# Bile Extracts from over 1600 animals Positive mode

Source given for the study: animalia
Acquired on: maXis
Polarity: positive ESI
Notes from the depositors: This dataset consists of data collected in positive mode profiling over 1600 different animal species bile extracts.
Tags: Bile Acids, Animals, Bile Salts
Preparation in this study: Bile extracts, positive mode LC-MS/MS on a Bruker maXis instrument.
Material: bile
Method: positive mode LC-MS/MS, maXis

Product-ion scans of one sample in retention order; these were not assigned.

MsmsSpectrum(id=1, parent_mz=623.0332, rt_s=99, peaks=[(125.9918, 4), (269.9394, 4), (287.9483, 4), (289.9429, 7), (290.9257, 5), (291.9332, 4), (311.9444, 4), (329.9565, 4), (331.9538, 13), (333.9502, 5), (351.9617, 11), (353.9562, 6), (373.9664, 5), (391.9756, 4), (393.9699, 26), (395.9670, 5), (413.9739, 17), (415.9711, 13), (455.9847, 16), (457.9827, 9), (475.9920, 23), (477.9886, 37), (478.9880, 5), (540.0060, 100), (541.0093, 13), (558.0161, 35), (559.0197, 5), (623.0305, 91)])

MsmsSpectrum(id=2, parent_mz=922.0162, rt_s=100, peaks=[(622.0383, 6), (922.0099, 100)])

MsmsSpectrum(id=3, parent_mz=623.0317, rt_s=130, peaks=[(125.9918, 4), (204.9738, 4), (287.9448, 4), (289.9412, 6), (290.9225, 5), (291.9372, 5), (331.9529, 11), (333.9525, 5), (351.9582, 9), (353.9579, 7), (371.9711, 4), (391.9792, 4), (393.9695, 25), (395.9659, 4), (411.9846, 4), (413.9763, 13), (415.9724, 13), (455.9883, 23), (457.9846, 8), (475.9935, 23), (477.9868, 40), (478.9886, 5), (494.0011, 4), (540.0054, 100), (541.0061, 10), (558.0145, 34), (559.0181, 5), (623.0327, 100)])

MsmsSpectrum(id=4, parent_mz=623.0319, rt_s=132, peaks=[(125.9916, 5), (287.9481, 4), (289.9442, 7), (290.9263, 5), (309.9547, 4), (311.9444, 4), (329.9592, 3), (331.9560, 12), (333.9458, 4), (351.9620, 10), (353.9529, 6), (373.9613, 5), (391.9724, 4), (393.9697, 23), (395.9706, 5), (413.9763, 13), (415.9737, 14), (416.9604, 4), (455.9872, 18), (457.9889, 6), (475.9936, 20), (477.9895, 37), (478.9845, 5), (540.0057, 100), (541.0078, 13), (558.0172, 30), (559.0153, 4), (623.0325, 89)])

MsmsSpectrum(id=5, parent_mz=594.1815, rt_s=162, peaks=[(294.9364, 4), (342.0645, 4), (389.1680, 4), (419.1730, 5), (430.1362, 4), (536.1799, 28), (537.1861, 9), (538.1799, 4), (580.1996, 4), (594.1782, 100)])

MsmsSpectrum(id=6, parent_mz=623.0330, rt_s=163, peaks=[(245.9377, 4), (269.9420, 5), (287.9473, 6), (289.9388, 8), (290.9279, 4), (291.9343, 4), (292.9276, 3), (311.9451, 4), (331.9534, 12), (333.9492, 4), (351.9597, 10), (353.9558, 5), (373.9637, 4), (391.9745, 4), (393.9684, 22), (413.9768, 15), (415.9715, 14), (455.9896, 19), (457.9825, 7), (475.9961, 21), (477.9882, 40), (478.9896, 5), (494.0038, 4), (540.0048, 100), (541.0060, 11), (558.0167, 34), (559.0264, 4), (623.0311, 84)])

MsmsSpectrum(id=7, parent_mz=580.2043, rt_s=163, peaks=[(205.1040, 1), (341.8907, 1), (375.2048, 1), (424.2278, 1), (560.2229, 1), (574.1952, 1), (578.1591, 1), (580.2009, 100)])

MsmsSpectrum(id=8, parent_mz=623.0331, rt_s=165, peaks=[(269.9382, 4), (287.9481, 5), (289.9453, 7), (290.9253, 4), (291.9356, 3), (311.9456, 4), (329.9589, 4), (331.9522, 11), (351.9597, 9), (353.9499, 7), (373.9637, 4), (393.9694, 24), (395.9601, 7), (413.9771, 14), (415.9731, 13), (455.9859, 20), (457.9829, 5), (475.9930, 26), (477.9884, 37), (478.9884, 5), (540.0058, 100), (541.0066, 14), (558.0167, 34), (623.0323, 93)])

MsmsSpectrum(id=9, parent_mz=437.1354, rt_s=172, peaks=[(95.0864, 7), (133.0183, 9), (177.0498, 5), (181.0425, 11), (195.0524, 8), (207.0268, 5), (207.0537, 16), (221.0710, 23), (233.0636, 15), (239.0809, 6), (247.0433, 5), (251.0622, 11), (251.0844, 12), (265.0948, 15), (277.0965, 22), (291.0705, 9), (291.1102, 10), (321.1283, 12), (335.0910, 11), (335.1394, 11), (376.1139, 5), (379.0215, 5), (379.0726, 9), (379.1246, 59), (380.1235, 8), (393.1191, 6), (419.1197, 5), (437.1360, 100)])

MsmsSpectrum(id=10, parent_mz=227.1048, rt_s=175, peaks=[(100.9933, 7), (134.9761, 5), (139.0303, 5), (139.0560, 8), (141.0624, 6), (145.0060, 6), (160.9909, 8), (161.0639, 30), (163.0299, 34), (163.0607, 7), (164.0371, 6), (174.0762, 20), (180.9930, 5), (181.0398, 49), (183.0775, 41), (189.0018, 7), (189.0427, 33), (196.0913, 6), (205.0399, 6), (205.0600, 6), (205.0923, 28), (206.0986, 7), (206.9952, 7), (207.0217, 13), (207.0554, 100), (211.0540, 7), (221.0612, 6), (225.0660, 18)])

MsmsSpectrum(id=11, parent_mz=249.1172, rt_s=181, peaks=[(119.0032, 9), (137.0116, 11), (139.0470, 9), (145.0125, 8), (149.0285, 5), (152.0677, 5), (155.0219, 8), (161.0652, 29), (163.0291, 19), (171.0204, 4), (174.0737, 6), (181.0368, 50), (183.0780, 22), (189.0415, 20), (190.0373, 4), (191.0757, 4), (193.0741, 5), (196.0862, 15), (205.0926, 23), (207.0546, 100), (208.0277, 6), (211.0322, 4), (211.0510, 5), (225.0660, 21), (227.1050, 64), (233.0688, 45), (234.0698, 5), (249.1173, 75)])

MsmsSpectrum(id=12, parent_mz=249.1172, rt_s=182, peaks=[(98.0312, 4), (100.9914, 7), (121.1040, 6), (137.0143, 11), (145.0257, 7), (149.0398, 4), (151.0499, 5), (155.0177, 4), (161.0661, 20), (163.0323, 26), (167.0332, 5), (174.0747, 9), (181.0391, 37), (183.0800, 31), (187.0290, 6), (189.0417, 23), (190.0494, 9), (196.0890, 7), (199.0544, 6), (205.0440, 5), (205.0943, 19), (207.0536, 100), (208.0625, 7), (218.0997, 5), (225.0639, 27), (227.1040, 32), (230.0670, 6), (233.0694, 56)])
